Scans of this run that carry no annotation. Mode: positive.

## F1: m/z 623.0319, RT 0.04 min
540.005 100
623.032 88
477.988 39
558.016 35
475.994 22
393.971 21
455.987 20
331.953 15
415.974 14
413.975 13
541.007 12
351.959 11
289.941 8
457.983 7

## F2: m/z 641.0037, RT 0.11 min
602.023 100
319.052 17
465.155 16
334.114 15
380.993 15
630.929 14

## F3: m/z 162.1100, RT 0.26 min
102.088 100
162.112 81
103.035 52
146.092 45
147.102 33
104.038 9
151.050 9
153.067 9
102.061 8
100.072 7
103.093 6
103.012 6
102.037 5
104.073 5

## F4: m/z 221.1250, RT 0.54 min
122.055 100
203.119 65
137.102 25
104.102 23
177.096 21
139.122 20
204.124 19
160.111 13
130.063 11
133.051 11
122.026 10
123.060 10
114.061 10
98.062 9

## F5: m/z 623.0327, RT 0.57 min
623.032 100
540.005 100
477.989 37
558.021 33
393.971 30
475.993 24
455.984 21
413.978 17
415.974 15
351.958 14
331.951 14
541.013 12
289.943 10
287.949 8

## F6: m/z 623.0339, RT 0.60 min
540.006 100
623.031 88
477.989 33
558.014 31
475.991 21
393.971 20
455.988 15
415.973 15
331.953 12
541.008 12
351.954 11
413.978 11
457.987 8
289.947 7

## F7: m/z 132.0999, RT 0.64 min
130.064 100
103.054 16
128.041 8

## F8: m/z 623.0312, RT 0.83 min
623.033 100
540.006 97
477.988 39
558.017 34
393.971 26
475.993 25
455.988 19
415.970 16
413.976 15
331.954 13
541.004 11
351.957 8
457.984 8
287.945 7

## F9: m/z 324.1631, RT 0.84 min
186.073 100
204.085 80
264.107 29
168.066 27
126.054 19
246.094 19
150.053 18
222.094 16
123.043 15
100.037 12
194.066 11
306.156 10
127.038 10
122.058 10

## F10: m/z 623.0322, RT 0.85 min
540.005 100
623.031 83
477.989 38
558.017 32
393.969 29
475.991 24
455.989 23
413.974 17
415.971 16
331.955 14
541.008 14
351.958 9
289.942 9
457.985 6

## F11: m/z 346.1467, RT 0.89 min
304.101 100
346.145 85
189.086 31
286.092 28
126.054 27
327.080 16
197.124 16
171.079 13
328.077 11
328.133 11
152.029 10
183.075 10
242.094 10
299.116 9

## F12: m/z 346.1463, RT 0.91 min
304.099 100
346.143 95
242.095 24
189.090 24
286.083 17
126.053 12
226.070 11
154.048 10
244.072 8
217.077 8
130.056 8
327.078 8
224.091 8
305.095 7

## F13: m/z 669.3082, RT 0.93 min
346.146 100
304.101 13
347.147 13
622.016 4
217.079 3
348.157 2
189.085 2
328.141 2

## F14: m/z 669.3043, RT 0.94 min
346.145 100
347.151 15
304.098 10
622.032 7
348.144 3
286.091 3
217.083 3
305.103 2

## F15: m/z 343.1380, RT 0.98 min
304.099 100
186.077 29
218.033 28
327.080 26
264.103 26
286.091 23
204.088 19
260.039 16
232.046 15
246.097 14
168.067 13
176.023 13
343.142 12
282.119 12

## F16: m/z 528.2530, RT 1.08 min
204.087 100
264.107 94
186.073 87
306.152 77
246.100 71
222.097 38
188.072 36
324.158 27
228.082 25
282.111 18
126.057 17
265.112 15
307.145 14
346.149 14

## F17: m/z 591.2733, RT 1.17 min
346.144 100
268.113 28
347.145 18
304.096 12
269.111 4
347.079 3
305.099 3

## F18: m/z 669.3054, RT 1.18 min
346.145 100
347.149 14
304.101 13
348.151 3
622.030 3

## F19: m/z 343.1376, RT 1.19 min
304.097 100
264.105 66
320.065 32
204.086 30
286.088 26
218.029 25
186.074 25
338.077 24
242.028 24
158.014 21
242.103 21
176.023 19
302.058 17
240.102 17

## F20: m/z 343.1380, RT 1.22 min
304.093 100
264.106 36
200.023 29
204.089 25
218.034 23
186.077 21
176.022 19
246.097 19
320.055 18
338.068 16
327.067 15
168.067 14
286.091 13
242.032 12

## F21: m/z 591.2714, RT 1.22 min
346.146 100
268.114 25
304.098 16
347.150 15
269.117 3
328.134 3
304.053 2
286.081 2
148.038 2
305.097 2
348.145 2
242.100 2

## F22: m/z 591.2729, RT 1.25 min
346.146 100
268.113 29
304.100 13
347.151 12
347.111 6
269.111 5
269.061 4
242.084 4
330.128 3
258.018 3
348.153 3
313.145 3
204.082 3
328.143 2

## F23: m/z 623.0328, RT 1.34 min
540.006 100
623.034 98
477.990 39
558.016 35
393.970 26
455.986 26
475.993 25
413.974 18
415.971 16
331.955 15
541.009 12
351.960 11
353.954 8
457.984 7

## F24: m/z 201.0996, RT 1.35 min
201.101 100
100.073 32
173.071 25
114.065 18
134.062 14
183.091 11
112.074 11
138.054 9
168.100 8
174.079 7
160.061 5
155.120 5
107.041 4
130.057 4

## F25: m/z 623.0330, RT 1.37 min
623.032 100
540.006 100
477.989 39
558.016 35
475.995 26
393.969 23
455.987 22
413.977 17
415.970 14
331.956 13
541.009 12
289.944 10
351.962 10
373.964 7

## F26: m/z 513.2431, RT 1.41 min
268.114 100
148.035 16
269.121 11

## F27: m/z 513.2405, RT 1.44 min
268.115 100
148.036 17
269.115 12
208.052 2

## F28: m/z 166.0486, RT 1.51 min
138.063 100
153.088 98
152.082 22
98.090 18
124.051 14
126.065 14
108.069 12
121.077 11
139.069 11
103.056 9
124.086 8
149.071 8
110.067 7
122.072 7

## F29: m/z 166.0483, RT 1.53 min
138.064 100
153.088 71
152.082 17
98.093 13
124.052 9
113.058 8
110.055 8
95.062 7
139.072 6
126.065 6
121.062 6
96.041 5
110.070 5
120.074 5

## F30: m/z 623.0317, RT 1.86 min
540.008 100
623.034 91
477.989 40
558.019 35
475.991 24
393.970 24
455.987 23
413.976 16
415.971 15
541.008 14
331.954 10
351.959 10
457.981 9
289.943 8

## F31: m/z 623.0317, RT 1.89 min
540.006 100
623.032 87
477.990 40
558.019 35
393.970 27
475.995 24
455.986 22
413.976 18
415.971 14
541.009 13
331.952 13
351.960 9
289.942 7
457.982 6

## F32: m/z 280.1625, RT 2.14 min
182.127 100
149.028 12
183.124 12
233.128 11
140.088 10
219.054 8
217.095 8
107.081 8
136.064 8
139.073 7
192.072 7
150.112 6
193.929 6
117.067 6

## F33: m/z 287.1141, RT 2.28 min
285.160 100
201.098 20
170.092 16
216.084 16
152.042 15
227.125 13
216.101 12
114.065 12
180.074 12
183.091 11
210.094 10
168.079 10
172.118 10
226.088 10

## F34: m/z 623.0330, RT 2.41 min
540.008 100
623.033 88
477.991 38
558.019 30
393.969 22
475.992 22
455.984 18
413.977 16
415.972 12
331.953 12
541.013 11
457.985 9
289.941 9
351.960 9

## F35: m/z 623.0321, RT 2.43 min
540.007 100
623.033 86
477.991 34
558.017 31
475.997 23
393.967 22
455.987 20
413.977 15
415.971 14
331.953 12
541.010 12
351.960 8
457.982 7
289.944 6

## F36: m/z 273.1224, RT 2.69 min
198.091 100
229.133 67
273.125 56
158.058 56
199.093 54
183.089 44
255.107 42
130.063 41
244.096 36
211.123 35
141.069 30
188.106 27
227.114 27
170.095 25

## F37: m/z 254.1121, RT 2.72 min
254.115 100
208.109 39
193.131 31
211.143 26
121.064 20
252.176 19
211.117 17
225.089 16
237.102 16
156.078 16
194.091 14
140.066 14
209.113 13
210.117 12

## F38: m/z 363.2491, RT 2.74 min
182.127 100
301.116 18
183.132 12
139.073 8
182.081 7
140.079 6
242.108 5
284.092 5
240.100 4
347.127 4
196.072 4
287.106 4
347.081 4
269.096 3

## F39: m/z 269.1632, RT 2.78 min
269.163 100
227.106 7
182.131 7
209.090 6
211.121 6
108.080 6
199.127 6
224.127 5
182.086 5
130.067 5
165.063 5
267.148 5
191.086 5
225.156 5

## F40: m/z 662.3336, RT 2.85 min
217.082 100
189.088 56
316.149 44
298.137 31
330.162 25
201.125 24
532.222 13
312.157 12
257.152 12
203.065 12
218.084 11
331.169 11
514.218 10
330.118 10

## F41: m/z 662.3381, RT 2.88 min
217.083 100
316.148 31
189.087 30
330.163 30
298.140 18
218.085 13
532.222 13
285.142 12
203.068 11
417.199 11
201.124 10
190.090 9
417.172 9
316.106 8

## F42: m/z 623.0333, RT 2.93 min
540.005 100
623.032 92
477.990 46
558.016 36
393.971 25
475.996 23
455.989 22
413.978 18
415.973 17
541.011 14
331.954 12
395.966 8
351.961 8
289.942 8

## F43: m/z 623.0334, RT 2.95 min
540.007 100
623.032 83
477.989 40
558.020 35
393.970 24
455.987 21
475.994 21
413.979 16
415.973 13
541.008 12
331.951 11
351.961 9
290.929 6
289.944 6

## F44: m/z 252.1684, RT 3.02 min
252.171 100
208.144 41
192.114 36
209.129 29
167.055 20
140.082 19
182.129 18
148.073 16
250.152 15
166.090 15
211.105 14
190.090 14
152.078 13
137.106 12

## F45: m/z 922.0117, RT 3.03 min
922.017 100
204.083 3
790.010 3
393.150 2
341.190 2
485.240 2
301.126 2
519.221 2
918.384 2
369.136 2
633.258 2
903.380 2
211.130 2
436.126 2

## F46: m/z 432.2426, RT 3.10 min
115.086 100
143.080 74
177.088 74
201.124 32
211.137 23
185.162 23
229.124 23
213.164 22
159.069 20
173.130 19
256.165 18
141.063 18
114.067 16
186.162 15

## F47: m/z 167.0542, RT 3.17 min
151.027 100
103.049 90
120.079 86
133.011 76
139.120 64
124.076 59
122.023 50
104.058 45
153.068 45
121.039 44
120.986 43
140.085 43
152.053 40
134.992 40

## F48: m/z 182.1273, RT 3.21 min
139.073 100
124.046 68
182.128 38
140.077 25
126.061 22
169.042 14
112.104 13
154.134 12
153.085 11
112.086 9
98.057 9
111.055 8
167.056 8
180.077 8

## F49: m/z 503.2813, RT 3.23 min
143.079 100
159.076 82
115.083 60
256.168 51
282.180 43
325.186 41
391.165 30
183.109 29
185.161 26
201.121 26
161.093 25
254.147 20
131.080 19
434.184 18

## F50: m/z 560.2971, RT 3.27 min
139.072 100
172.071 61
206.059 32
114.062 26
138.065 17
140.075 16
173.072 8
197.127 7
196.047 7
169.101 6
326.186 6
186.089 6
124.048 6
187.102 6

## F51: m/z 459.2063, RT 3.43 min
315.191 100
333.203 70
297.183 68
185.094 44
185.135 42
169.096 42
143.084 34
187.109 33
195.121 33
155.084 33
279.174 33
157.097 31
181.101 30
231.138 30

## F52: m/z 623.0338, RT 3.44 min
540.006 100
623.033 87
477.990 41
558.017 34
475.992 26
393.970 25
455.988 21
413.976 17
415.970 13
541.010 12
331.952 11
289.942 9
351.963 7
457.979 7

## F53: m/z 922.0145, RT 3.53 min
922.013 100
789.990 4
570.318 3
371.139 3
308.136 3
677.980 3
120.077 2
444.221 2
500.199 2
565.980 2
249.182 2
594.675 2
419.142 2
357.169 2

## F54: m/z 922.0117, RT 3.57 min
922.017 100
386.139 3
518.273 3
426.202 3
449.167 3
790.019 3
414.211 2
203.098 2
334.097 2
301.127 2
201.102 2
409.227 2
249.145 2
427.143 2

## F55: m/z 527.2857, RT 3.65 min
255.210 100
297.223 65
279.207 55
315.226 39
159.114 38
215.142 27
273.217 27
267.204 26
256.219 26
285.219 25
157.102 24
141.021 24
171.117 22
147.119 21

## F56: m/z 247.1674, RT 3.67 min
229.079 100
230.085 22
117.065 18
131.082 18
201.050 17
214.050 15
174.062 14
159.085 12
201.110 11
189.064 11
188.075 11
245.122 11
156.079 10
100.072 10

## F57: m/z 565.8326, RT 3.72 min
169.133 100
389.230 51
215.101 45
311.170 44
187.106 43
197.127 38
129.101 34
312.155 24
458.786 24
503.297 20
169.098 20
459.290 18
390.224 17
234.121 17

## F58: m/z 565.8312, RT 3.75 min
169.133 100
197.131 62
187.107 62
129.100 47
448.220 44
215.105 37
312.159 27
389.230 25
503.301 22
213.083 21
563.334 20
199.177 20
276.169 20
311.155 18

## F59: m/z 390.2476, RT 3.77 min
279.194 100
261.185 57
251.202 43
190.100 31
149.095 28
261.221 27
131.086 26
153.085 25
95.082 24
119.084 23
147.117 22
243.175 22
219.135 21
149.024 21

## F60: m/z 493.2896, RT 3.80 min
365.210 100
383.220 93
319.203 89
337.213 79
458.258 58
347.200 55
301.196 46
440.239 39
384.223 32
475.266 26
209.131 25
457.275 24
320.202 22
412.249 21

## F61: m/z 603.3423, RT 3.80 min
603.348 100
478.329 18
248.072 15
601.347 14
129.099 12
585.325 9
479.345 8
601.251 7
352.165 6
226.121 6
585.360 6
377.134 6
357.178 5
479.312 5

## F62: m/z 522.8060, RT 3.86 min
169.132 100
197.128 84
129.102 84
187.105 84
311.165 66
215.103 60
169.100 35
276.176 34
234.115 30
373.278 24
185.090 23
520.289 21
312.140 21
458.240 21

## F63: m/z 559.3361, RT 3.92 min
559.334 100
541.333 19
523.315 17
505.299 15
542.326 8
430.269 6
543.335 5
524.313 5
431.272 5
557.344 4
506.266 4
506.310 3
331.224 3
543.283 3

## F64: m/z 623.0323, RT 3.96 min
540.006 100
623.033 90
477.989 43
558.020 40
393.967 26
475.994 25
455.991 23
331.953 17
415.970 16
541.007 15
413.978 14
351.958 10
289.942 9
269.938 8

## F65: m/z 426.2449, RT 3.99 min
426.244 100
351.213 13
302.060 10
258.068 6
352.221 3
369.214 3
424.221 2
255.210 2
303.064 2
408.228 2
121.062 1
370.236 1
157.093 1
364.242 1

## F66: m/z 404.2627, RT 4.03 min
163.038 100
293.209 16
275.205 12
164.043 9
195.063 9
273.120 8
173.131 8
265.220 7
185.130 6
135.116 6
145.099 5
346.186 5
95.086 5
123.114 5

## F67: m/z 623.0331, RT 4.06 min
540.006 100
623.031 96
477.987 38
558.016 29
475.994 24
393.966 21
455.986 19
413.975 15
415.969 12
331.947 12
541.008 10
289.939 8
351.956 7
457.980 7

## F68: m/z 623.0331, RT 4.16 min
540.006 100
623.031 97
477.991 40
558.019 31
475.994 23
455.988 21
393.967 17
413.978 15
415.973 14
541.013 12
331.951 12
351.961 9
289.945 7
290.931 6

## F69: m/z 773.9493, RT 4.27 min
462.266 100
480.276 49
463.268 28
498.285 26
337.250 18
481.278 13
464.268 9
499.288 8
516.298 8
446.287 5
338.254 4
482.279 4
517.306 3
500.288 3

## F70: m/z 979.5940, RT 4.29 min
462.265 100
480.277 49
463.269 27
464.296 21
337.250 19
498.287 18
446.289 14
481.277 11
428.275 6
465.301 6
516.296 6
338.257 6
447.294 5
499.288 4

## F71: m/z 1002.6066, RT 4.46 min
464.281 100
465.284 33
482.291 14
466.282 9
483.294 4
500.301 3
339.267 2

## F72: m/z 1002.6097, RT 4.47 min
464.281 100
465.284 32
482.291 14
466.283 9
483.296 5
500.302 3
339.267 2

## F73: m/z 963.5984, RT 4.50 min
464.285 100
428.278 79
410.267 60
335.235 36
446.288 32
465.288 28
429.281 22
411.270 17
336.238 10
482.291 10
447.291 9
466.284 7
353.245 5
317.224 4

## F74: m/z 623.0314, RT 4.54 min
540.005 100
623.032 92
477.988 36
558.017 35
475.992 28
393.969 24
455.987 22
413.978 15
415.971 15
541.006 12
331.955 12
351.960 9
457.985 8
289.942 7

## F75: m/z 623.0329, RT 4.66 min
540.005 100
623.031 97
477.989 41
558.016 35
393.970 23
475.993 23
455.986 21
415.974 14
331.954 13
413.977 13
351.961 11
541.002 10
289.942 8
457.986 6

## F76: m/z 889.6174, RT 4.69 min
412.282 100
430.294 79
466.314 64
448.302 34
413.286 28
467.321 20
431.295 20
337.252 19
464.284 16
488.297 9
352.244 9
449.311 8
432.304 7
426.269 6

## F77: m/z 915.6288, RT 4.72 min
412.282 100
430.293 61
413.285 29
337.251 22
466.315 18
431.297 18
448.303 18
414.294 10
338.254 6
449.308 5
319.240 5
432.303 5
467.316 5
415.301 2

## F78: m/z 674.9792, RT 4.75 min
414.298 100
415.302 31
432.307 21
339.266 20
430.293 18
450.319 14
448.306 7
433.313 6
431.297 6
321.256 5
340.271 5
412.280 5
355.259 5
416.304 5

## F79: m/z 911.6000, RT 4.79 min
412.282 100
430.293 56
337.249 26
413.286 24
448.302 17
431.297 15
466.313 14
428.278 13
335.233 7
319.239 7
414.295 6
338.255 6
410.269 6
464.275 6

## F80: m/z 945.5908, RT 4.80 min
466.315 100
430.293 100
412.283 97
464.281 67
448.304 55
413.287 21
431.296 19
467.317 18
337.251 17
465.283 16
428.278 13
449.308 10
482.294 8
414.297 6

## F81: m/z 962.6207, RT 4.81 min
412.282 100
430.293 64
464.281 36
413.285 24
448.304 24
337.251 23
466.313 22
431.297 16
465.286 7
482.290 6
449.311 6
467.317 5
319.241 5
414.290 5

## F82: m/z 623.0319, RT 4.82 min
540.004 100
623.033 98
477.988 40
558.015 33
393.971 23
475.991 22
455.987 21
541.009 15
413.975 14
415.969 13
331.952 13
351.956 8
457.979 7
287.946 7

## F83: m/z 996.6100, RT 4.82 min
464.281 100
465.283 27
482.291 17
500.302 12
285.255 10
466.285 7
430.291 4
339.266 4
483.298 4
412.283 4
488.294 2
501.304 2
286.259 2

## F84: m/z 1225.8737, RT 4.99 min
373.272 100
355.261 44
374.276 27
817.584 26
818.587 14
356.266 12
391.283 8
799.573 7
800.577 4
819.591 3
375.278 3
781.564 3
392.288 2

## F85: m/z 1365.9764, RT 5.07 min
432.308 100
450.319 87
414.298 40
899.636 37
433.312 27
451.322 24
472.302 23
467.345 22
900.638 21
415.301 11
466.314 8
902.668 8
901.644 6
468.350 6

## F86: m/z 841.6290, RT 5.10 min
414.297 100
415.301 27
432.308 22
450.320 10
339.266 9
433.312 6
356.291 5
381.313 5
416.306 5
451.322 4
399.324 3
321.257 3
340.268 2

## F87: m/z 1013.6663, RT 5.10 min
414.298 100
415.301 32
432.309 26
450.317 13
433.313 7
339.264 7
375.248 5
416.303 4
562.355 3
451.327 3
560.355 3
321.260 2
215.183 2
416.266 2

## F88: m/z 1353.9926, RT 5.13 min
450.319 100
451.322 52
414.298 40
432.309 36
415.302 20
433.312 18
900.639 13
452.326 12
899.636 10
901.642 7
416.306 4
434.315 4
902.650 2

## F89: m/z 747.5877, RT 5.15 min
280.261 100
281.265 19
298.273 14
250.252 5
299.276 3
262.251 2

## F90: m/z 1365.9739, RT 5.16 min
450.319 100
432.309 58
414.298 39
466.315 30
451.325 29
433.314 19
899.637 17
472.303 14
467.321 13
430.292 11
448.306 10
415.301 9
900.644 9
446.326 8

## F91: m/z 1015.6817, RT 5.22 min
414.298 100
416.312 49
432.308 31
415.301 28
417.317 13
434.323 11
433.312 9
450.319 9
339.267 7
341.282 4
435.327 3
451.322 3
321.256 2
158.081 2

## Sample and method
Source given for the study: animalia
MS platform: maXis
Preparation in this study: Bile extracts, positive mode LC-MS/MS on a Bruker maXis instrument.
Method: positive mode LC-MS/MS, maXis
Material: bile
Data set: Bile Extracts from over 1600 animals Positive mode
